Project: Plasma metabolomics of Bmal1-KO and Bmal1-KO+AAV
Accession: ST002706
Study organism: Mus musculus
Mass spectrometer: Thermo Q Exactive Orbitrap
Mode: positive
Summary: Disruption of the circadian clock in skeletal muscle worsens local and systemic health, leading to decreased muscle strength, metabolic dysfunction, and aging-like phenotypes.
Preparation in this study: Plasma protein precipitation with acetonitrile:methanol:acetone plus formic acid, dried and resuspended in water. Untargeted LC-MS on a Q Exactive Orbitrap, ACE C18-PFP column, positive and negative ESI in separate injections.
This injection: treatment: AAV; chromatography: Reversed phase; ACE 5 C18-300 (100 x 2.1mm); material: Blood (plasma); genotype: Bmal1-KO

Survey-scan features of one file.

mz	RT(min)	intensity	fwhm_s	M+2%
433.770	0.06	4.5e5	1	-
135.969	0.06	4.4e5	1	-
78.501	0.06	4.3e5	1	-
215.980	0.06	4.0e5	1	-
190.978	0.06	3.5e5	1	-
339.162	0.06	3.0e5	1	-
160.964	0.06	2.4e5	1	-
125.972	0.06	2.3e5	1	-
133.974	0.06	1.8e5	1	-
812.612	0.06	1.6e5	1	-
413.756	0.06	1.6e5	1	-
199.000	0.06	1.4e5	1	-
165.991	0.06	1.2e5	1	-
107.518	0.06	5.9e5	1	-
760.584	0.06	5.3e5	1	-
101.071	0.06	5.1e5	1	-
88.076	0.06	5.1e5	1	-
226.179	0.06	4.8e5	1	-
250.177	0.06	3.9e5	1	-
125.071	0.06	3.4e5	1	-
758.566	0.06	3.3e5	1	-
834.596	0.06	2.7e5	1	-
116.529	0.06	2.4e5	1	-
383.366	0.06	1.5e5	1	-
129.979	0.06	1.4e5	1	-
105.022	0.06	1.3e5	1	-
119.523	0.06	1.2e5	1	-
102.012	0.07	2.9e5	1	-
74.061	0.07	2.6e5	9	-
97.076	0.07	2.3e5	1	-
116.107	0.07	2.2e5	1	-
810.596	0.07	1.5e5	1	-
86.060	0.07	1.5e5	35	-
143.039	0.07	9.1e5	4	-
167.012	0.07	5.9e5	1	-
102.092	0.07	5.1e5	1	-
156.975	0.07	2.6e5	1	-
123.040	0.07	2.1e5	1	-
95.044	0.07	1.9e5	2	-
147.970	0.07	4.1e5	1	-
346.008	0.07	2.0e5	1	-
276.896	0.07	1.8e5	1	-
170.469	0.07	1.6e5	1	-
126.972	0.07	1.5e5	8	-
168.483	0.07	1.3e5	1	-
128.971	0.08	6.1e5	2	-
169.997	0.08	5.4e5	1	-
169.977	0.08	5.1e5	2	-
165.982	0.08	3.6e5	4	-
282.909	0.08	2.9e5	1	-
208.943	0.08	2.4e5	2	-
178.990	0.08	2.4e5	4	-
241.883	0.08	1.9e5	2	-
197.992	0.08	1.8e5	2	-
249.969	0.08	1.6e5	1	-
128.951	0.08	1.1e6	16	-
156.966	0.08	6.3e5	3	-
125.964	0.08	1.5e5	4	-
184.485	0.08	1.3e5	3	-
226.954	0.08	1.4e5	3	-
176.971	0.09	9.5e5	25	-
186.956	0.09	5.6e5	33	-
104.071	0.10	1.4e5	10	-
144.065	0.10	1.6e5	10	-
83.536	0.11	1.6e5	7	-
82.538	0.11	1.0e6	7	-
145.049	0.14	1.7e5	32	-
143.106	0.15	6.6e5	34	-
113.060	0.15	4.1e5	34	-
127.075	0.15	3.8e5	33	-
169.085	0.15	1.2e5	32	-
120.024	0.16	6.9e5	29	-
130.008	0.17	4.2e5	29	-
215.164	0.17	1.7e5	33	-
122.019	0.17	1.6e5	31	-
101.060	0.18	9.9e5	35	-
99.044	0.18	4.8e5	35	-
111.081	0.19	3.2e5	35	-
153.054	0.19	2.9e5	22	-
148.018	0.19	2.0e5	28	-
139.075	0.19	1.7e5	35	-
136.021	0.19	1.6e5	35	-
207.174	0.19	1.4e5	35	-
111.117	0.19	3.2e5	35	-
129.127	0.19	2.7e5	35	-
85.029	0.20	2.7e5	34	-
116.053	0.21	6.3e5	28	-
163.964	0.21	2.1e5	29	-
107.086	0.21	1.3e5	35	-
123.044	0.21	1.1e6	32	-
125.096	0.21	4.0e5	35	-
103.039	0.21	3.3e5	34	-
85.065	0.21	2.6e5	35	-
137.060	0.21	2.4e5	35	-
135.101	0.21	2.3e5	32	-
127.039	0.21	1.5e5	33	-
159.065	0.21	1.3e5	35	-
113.023	0.21	1.3e5	31	-
183.101	0.22	1.9e5	35	-
107.951	0.22	1.4e5	30	-
